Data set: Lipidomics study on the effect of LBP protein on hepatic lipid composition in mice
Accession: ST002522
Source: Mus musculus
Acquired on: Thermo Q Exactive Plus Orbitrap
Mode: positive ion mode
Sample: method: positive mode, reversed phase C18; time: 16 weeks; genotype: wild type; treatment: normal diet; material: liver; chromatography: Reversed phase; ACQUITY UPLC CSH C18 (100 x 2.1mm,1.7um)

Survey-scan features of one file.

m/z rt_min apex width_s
795.6402 11.93 3.4e5 7
804.5947 11.93 1.7e5 6
794.5716 11.93 1.4e5 15
805.6840 11.93 1.2e5 7
863.6304 11.93 8.7e4 7
866.6681 11.93 6.9e4 11
780.5951 11.96 2.9e5 6
802.5770 11.96 9.8e4 6
596.6015 11.96 9.3e4 14
828.6518 11.98 6.4e4 17
220.9357 12.00 2.9e5 281
748.6262 12.00 2.1e5 8
434.8545 12.03 8.4e4 95
350.8944 12.03 7.8e4 128
498.9038 12.03 7.1e4 59
565.5700 12.05 1.8e5 10
587.5517 12.05 1.6e5 8
799.6738 12.07 3.4e5 8
774.6406 12.07 1.5e5 6
744.5884 12.07 9.1e4 13
707.5042 12.07 6.2e4 6
502.4987 12.10 4.0e5 7
581.6377 12.10 3.3e5 7
356.9110 12.10 2.4e5 63
691.5320 12.10 1.9e5 6
824.6576 12.10 8.5e4 7
352.8992 12.10 6.5e4 59
339.9055 12.10 6.3e4 60
538.5700 12.12 3.7e5 7
567.6217 12.12 3.5e5 7
539.5662 12.12 2.3e5 7
524.5544 12.12 1.9e5 6
738.6285 12.12 1.2e5 15
508.8599 12.12 6.3e4 55
743.5842 12.14 1.6e5 14
693.5465 12.17 1.2e5 6
294.8672 12.17 8.3e4 59
414.8701 12.17 6.9e4 57
709.5198 12.17 6.7e4 56
300.8967 12.17 6.4e4 55
362.8675 12.17 6.4e4 57
413.8869 12.17 6.0e4 53
486.3818 12.17 5.7e4 17
288.9233 12.19 9.0e5 99
272.9457 12.19 1.2e5 99
667.5317 12.19 9.3e4 8
311.1278 12.19 8.4e4 94
366.8666 12.19 7.7e4 60
662.5756 12.19 7.5e4 6
315.2546 12.19 7.2e4 63
538.1663 12.19 6.2e4 33
370.8307 12.19 5.8e4 29
1055.3041 12.19 5.7e4 31
492.8868 12.21 1.1e5 62
294.9403 12.21 9.1e4 235
218.9209 12.21 7.3e4 57
312.8899 12.21 6.8e4 56
311.1866 12.21 6.5e4 207
313.2024 12.21 6.0e4 57
408.9204 12.21 6.0e4 29
275.1193 12.21 5.8e4 48
318.1925 12.21 5.8e4 98
848.7740 12.24 7.2e5 11
850.7893 12.24 6.4e5 6
852.8053 12.24 6.3e5 6
880.8362 12.24 4.3e5 7
881.7607 12.24 4.3e5 6
879.7456 12.24 4.2e5 6
824.7741 12.24 3.8e5 6
242.9268 12.24 7.2e4 55
294.8797 12.24 6.7e4 56
578.5254 12.24 6.3e4 17
254.2491 12.24 5.8e4 57
345.9407 12.26 6.6e4 62
730.5790 12.28 1.8e5 7
780.5949 12.28 1.8e5 7
261.1327 12.28 8.0e4 27
331.1621 12.28 7.2e4 53
239.2261 12.28 5.9e4 56
340.9323 12.31 7.1e4 59
317.1466 12.31 5.8e4 31
420.8873 12.33 7.1e4 56
876.8056 12.38 1.0e6 6
874.7901 12.38 8.9e5 6
769.5994 12.38 5.0e5 14
790.6320 12.38 3.9e5 7
764.6438 12.38 3.4e5 13
902.8209 12.38 3.4e5 6
850.7898 12.38 2.3e5 7
785.5729 12.38 1.7e5 14
972.7392 12.38 1.6e5 6
994.7218 12.38 1.5e5 6
225.1861 12.38 6.4e4 95
426.3208 12.40 2.4e5 7
955.6230 12.40 1.2e5 6
961.6167 12.40 1.1e5 8
792.6770 12.40 1.0e5 10
607.4738 12.40 9.5e4 6
851.6438 12.42 6.4e5 7
971.6467 12.42 4.4e5 7
